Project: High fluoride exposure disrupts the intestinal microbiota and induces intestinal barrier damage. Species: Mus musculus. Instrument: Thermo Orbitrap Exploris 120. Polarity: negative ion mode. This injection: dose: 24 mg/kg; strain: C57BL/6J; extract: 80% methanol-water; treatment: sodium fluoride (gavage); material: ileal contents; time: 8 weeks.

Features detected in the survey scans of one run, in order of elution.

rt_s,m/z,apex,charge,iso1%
348,510.252,2.5e6,1,25
348,380.165,2.5e6,1,26
348,135.895,2.5e6,1,6
348,114.934,2.1e6,-,-
348,393.136,1.8e6,1,22
348,233.154,1.6e6,1,17
348,697.418,1.1e6,1,47
348,617.475,9.0e5,1,44
348,885.548,8.2e5,-,-
348,194.905,5.8e5,-,-
348,545.293,5.6e5,1,42
348,243.196,5.3e5,-,-
348,495.099,5.1e5,-,-
348,949.663,4.9e5,-,-
348,540.205,4.4e5,-,-
348,436.282,3.2e6,-,-
348,466.307,1.6e6,-,-
348,422.107,1.6e6,1,21
348,445.173,1.0e6,1,29
348,438.171,8.5e5,1,26
348,378.264,8.1e5,1,27
348,205.839,4.9e5,-,-
348,343.248,4.3e5,-,-
349,493.200,1.5e6,1,45
349,818.590,8.9e5,1,46
349,639.396,7.1e5,1,33
349,406.295,4.4e5,-,-
349,566.345,2.6e6,-,-
349,529.301,1.0e6,1,35
349,417.275,7.2e5,-,-
349,638.275,4.2e5,1,47
349,683.385,1.4e6,1,33
349,633.363,5.0e5,1,34
349,340.248,4.5e5,1,28
349,426.267,2.1e6,1,34
349,153.868,2.0e6,-,-
349,526.193,4.8e5,-,-
350,591.353,8.7e5,1,30
350,317.211,5.8e5,1,24
350,537.326,5.8e5,-,-
350,440.280,3.1e6,1,32
350,524.335,7.7e5,1,34
350,313.238,6.4e5,1,19
350,464.279,5.5e5,-,-
350,489.300,5.1e5,1,28
350,329.188,4.3e5,-,-
351,625.343,1.1e6,1,30
351,453.300,2.4e6,1,36
351,457.211,7.7e5,1,38
351,526.351,4.7e5,1,33
352,499.307,9.9e5,1,34
352,567.351,1.1e6,1,37
352,345.243,7.0e5,1,27
352,321.243,4.7e5,1,24
352,313.274,4.3e5,1,30
352,101.934,3.9e6,-,-
352,328.249,1.3e6,1,20
352,358.238,8.2e5,1,22
353,334.238,2.7e6,1,20
353,91.004,2.2e6,-,-
353,453.284,3.0e6,1,27
353,256.846,4.7e5,-,-
353,408.274,6.6e5,1,29
353,607.348,6.0e5,1,35
353,356.235,5.7e5,1,21
354,366.264,6.9e5,1,27
354,367.321,5.1e5,-,-
354,91.004,2.0e6,-,-
354,343.227,2.6e6,1,24
354,173.926,4.6e5,-,-
354,465.285,3.8e6,1,35
354,651.358,7.2e5,1,33
355,101.934,4.0e6,-,-
355,505.301,1.1e6,1,28
355,414.264,6.6e5,1,33
356,101.934,4.0e6,-,-
356,314.139,1.1e6,1,19
356,677.299,4.5e5,1,46
356,577.374,2.6e6,1,37
356,462.298,5.1e5,-,-
356,635.415,4.3e5,1,40
356,479.337,5.0e5,1,28
356,91.004,2.0e6,-,-
357,416.280,9.4e5,-,-
357,390.264,1.2e6,1,22
358,466.189,2.5e6,1,34
358,201.802,1.7e6,-,-
358,193.815,8.3e5,-,-
358,475.326,7.6e5,1,23
358,579.389,2.4e6,1,39
358,402.241,5.2e5,1,28
358,346.238,4.6e5,1,23
358,98.939,2.0e6,-,-
358,450.268,1.5e6,1,46
358,243.196,5.7e5,1,14
359,234.819,1.4e6,-,-
359,442.295,1.3e6,1,30
359,190.928,5.8e5,-,-
360,337.111,1.1e6,1,22
360,369.275,1.0e6,1,26
